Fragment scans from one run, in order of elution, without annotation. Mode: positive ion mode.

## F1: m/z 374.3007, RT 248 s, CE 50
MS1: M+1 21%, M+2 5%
mass:54.9711, ab:0.87; mass:62.5285, ab:0.86; mass:79.6790, ab:1.00; mass:83.0189, ab:0.89; mass:117.2624, ab:0.90; mass:285.5082, ab:0.98; mass:346.6955, ab:0.96

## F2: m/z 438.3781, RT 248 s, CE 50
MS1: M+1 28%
mass:89.0596, ab:1.00; mass:133.0861, ab:0.75; mass:228.1175, ab:0.52; mass:235.1485, ab:0.63; mass:287.0046, ab:0.56

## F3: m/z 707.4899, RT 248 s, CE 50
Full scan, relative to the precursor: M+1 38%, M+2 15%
mass:98.0352, ab:0.35; mass:327.0775, ab:0.86; mass:383.1400, ab:1.00; mass:439.2038, ab:0.90; mass:495.2657, ab:0.99; mass:551.3257, ab:0.74; mass:607.3865, ab:0.45

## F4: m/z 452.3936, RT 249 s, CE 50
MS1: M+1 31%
mass:53.0389, ab:0.65; mass:89.0595, ab:1.00; mass:134.9680, ab:0.75; mass:398.7084, ab:0.76

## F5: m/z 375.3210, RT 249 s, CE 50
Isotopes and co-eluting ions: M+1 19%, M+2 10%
mass:56.2457, ab:1.00; mass:64.4866, ab:0.77; mass:76.9825, ab:0.96; mass:102.6339, ab:0.91; mass:263.0605, ab:0.85; mass:277.6518, ab:0.86

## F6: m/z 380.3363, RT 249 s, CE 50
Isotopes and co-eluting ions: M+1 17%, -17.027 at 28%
mass:63.5710, ab:0.86; mass:89.0597, ab:0.93; mass:115.5824, ab:0.82; mass:126.1223, ab:1.00; mass:295.1402, ab:0.85

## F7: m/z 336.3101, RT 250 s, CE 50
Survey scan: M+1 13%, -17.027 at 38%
mass:52.4182, ab:0.88; mass:59.6462, ab:0.82; mass:87.6681, ab:0.78; mass:256.5504, ab:1.00

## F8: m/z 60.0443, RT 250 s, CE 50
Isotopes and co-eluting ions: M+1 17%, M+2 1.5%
mass:43.0178, ab:0.36; mass:60.0443, ab:1.00

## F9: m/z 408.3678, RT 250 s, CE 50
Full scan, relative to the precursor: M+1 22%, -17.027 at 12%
mass:73.2761, ab:0.86; mass:75.9025, ab:1.00; mass:90.3159, ab:0.88

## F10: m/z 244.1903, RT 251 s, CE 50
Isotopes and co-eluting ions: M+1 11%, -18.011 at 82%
mass:50.2082, ab:0.91; mass:72.0673, ab:1.00; mass:162.7152, ab:0.88

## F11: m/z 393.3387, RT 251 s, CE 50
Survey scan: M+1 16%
mass:141.8455, ab:0.08; mass:228.9438, ab:0.10; mass:250.1594, ab:0.18; mass:322.2522, ab:1.00

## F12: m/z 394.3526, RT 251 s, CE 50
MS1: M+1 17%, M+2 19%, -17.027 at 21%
mass:97.4308, ab:0.35; mass:116.3950, ab:0.37; mass:134.0956, ab:0.42; mass:323.2552, ab:1.00

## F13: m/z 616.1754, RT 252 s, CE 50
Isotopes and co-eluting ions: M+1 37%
mass:468.0999, ab:0.04; mass:481.1117, ab:0.03; mass:482.1198, ab:0.06; mass:483.1261, ab:0.12; mass:496.1356, ab:0.03; mass:497.1419, ab:0.38; mass:498.1494, ab:0.64; mass:557.1626, ab:0.63; mass:616.1755, ab:1.00

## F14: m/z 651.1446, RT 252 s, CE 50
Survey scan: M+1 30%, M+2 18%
mass:468.1041, ab:0.18; mass:481.1113, ab:0.25; mass:482.1212, ab:0.38; mass:483.1272, ab:0.64; mass:496.1392, ab:0.18; mass:497.1438, ab:0.54; mass:498.1512, ab:0.37; mass:541.1294, ab:0.23; mass:542.1425, ab:0.33; mass:557.1620, ab:0.63; mass:573.6230, ab:0.15; mass:592.1278, ab:0.24; mass:615.1661, ab:1.00; mass:616.1760, ab:0.17; mass:651.1469, ab:0.26

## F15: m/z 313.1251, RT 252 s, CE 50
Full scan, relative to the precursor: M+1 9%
mass:53.0088, ab:0.36; mass:99.0446, ab:0.42; mass:137.0455, ab:1.00; mass:215.2745, ab:0.36; mass:235.2360, ab:0.35

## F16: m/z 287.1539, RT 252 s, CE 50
mass:58.0264, ab:0.18; mass:65.0589, ab:0.18; mass:78.0918, ab:0.18; mass:81.0699, ab:0.26; mass:94.9830, ab:0.18; mass:96.9784, ab:0.17; mass:97.0046, ab:0.32; mass:174.1786, ab:0.23; mass:177.0677, ab:0.72; mass:180.0812, ab:1.00; mass:181.0907, ab:0.25; mass:181.1826, ab:0.20; mass:287.1509, ab:0.20

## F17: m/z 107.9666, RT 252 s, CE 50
mass:60.3444, ab:0.89; mass:71.2827, ab:0.78; mass:89.1688, ab:0.89; mass:89.8920, ab:1.00; mass:94.9253, ab:0.79

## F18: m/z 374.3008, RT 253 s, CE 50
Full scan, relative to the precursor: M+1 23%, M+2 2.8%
mass:110.8454, ab:0.86; mass:140.9492, ab:0.87; mass:299.7585, ab:1.00; mass:300.0446, ab:0.84

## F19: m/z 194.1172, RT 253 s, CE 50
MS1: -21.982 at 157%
mass:67.2410, ab:0.18; mass:104.3409, ab:0.19; mass:105.2297, ab:0.17; mass:105.5934, ab:0.17; mass:106.3354, ab:0.19; mass:107.0486, ab:0.17; mass:135.0441, ab:1.00; mass:146.2674, ab:0.16; mass:194.1179, ab:0.70

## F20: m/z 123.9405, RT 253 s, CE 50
mass:87.0144, ab:1.00

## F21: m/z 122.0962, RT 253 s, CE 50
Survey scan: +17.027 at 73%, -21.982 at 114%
mass:58.4777, ab:0.07; mass:122.0963, ab:1.00

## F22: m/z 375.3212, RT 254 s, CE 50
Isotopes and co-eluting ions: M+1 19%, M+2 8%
mass:56.2757, ab:0.87; mass:62.1573, ab:0.91; mass:73.3870, ab:0.91; mass:126.4042, ab:0.91; mass:185.5947, ab:1.00; mass:329.6293, ab:0.93

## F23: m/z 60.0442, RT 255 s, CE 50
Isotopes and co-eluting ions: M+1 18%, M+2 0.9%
mass:42.0337, ab:0.01; mass:43.0178, ab:0.35; mass:60.0443, ab:1.00

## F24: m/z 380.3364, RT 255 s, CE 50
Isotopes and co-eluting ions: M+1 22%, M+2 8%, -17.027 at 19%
mass:73.8960, ab:0.87; mass:222.3479, ab:0.93; mass:252.6790, ab:1.00

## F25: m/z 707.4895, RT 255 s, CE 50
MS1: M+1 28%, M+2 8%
mass:192.6328, ab:0.96; mass:206.6710, ab:0.92; mass:209.5051, ab:1.00; mass:478.9178, ab:0.99

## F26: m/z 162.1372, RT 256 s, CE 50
mass:55.0543, ab:0.56; mass:56.0576, ab:0.32; mass:60.0808, ab:0.56; mass:61.0839, ab:0.22; mass:103.0643, ab:0.45; mass:162.1390, ab:1.00

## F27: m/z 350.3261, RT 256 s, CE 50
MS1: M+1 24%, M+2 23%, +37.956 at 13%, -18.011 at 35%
mass:82.9403, ab:1.00; mass:116.0368, ab:0.89; mass:136.9878, ab:0.92; mass:327.9677, ab:1.00

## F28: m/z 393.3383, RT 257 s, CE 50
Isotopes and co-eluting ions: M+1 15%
mass:81.0839, ab:0.13; mass:251.1666, ab:0.21; mass:322.2537, ab:1.00; mass:351.4362, ab:0.15

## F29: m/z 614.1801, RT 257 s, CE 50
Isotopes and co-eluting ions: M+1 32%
mass:159.1171, ab:0.13; mass:495.1491, ab:0.47; mass:496.1552, ab:0.63; mass:555.1689, ab:0.75; mass:614.1793, ab:1.00

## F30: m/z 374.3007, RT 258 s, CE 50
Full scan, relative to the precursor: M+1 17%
mass:85.2144, ab:0.85; mass:87.1014, ab:0.89; mass:173.7448, ab:1.00; mass:224.4480, ab:0.95; mass:280.1861, ab:0.94

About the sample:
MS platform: Thermo Orbitrap Exploris 240
Sample: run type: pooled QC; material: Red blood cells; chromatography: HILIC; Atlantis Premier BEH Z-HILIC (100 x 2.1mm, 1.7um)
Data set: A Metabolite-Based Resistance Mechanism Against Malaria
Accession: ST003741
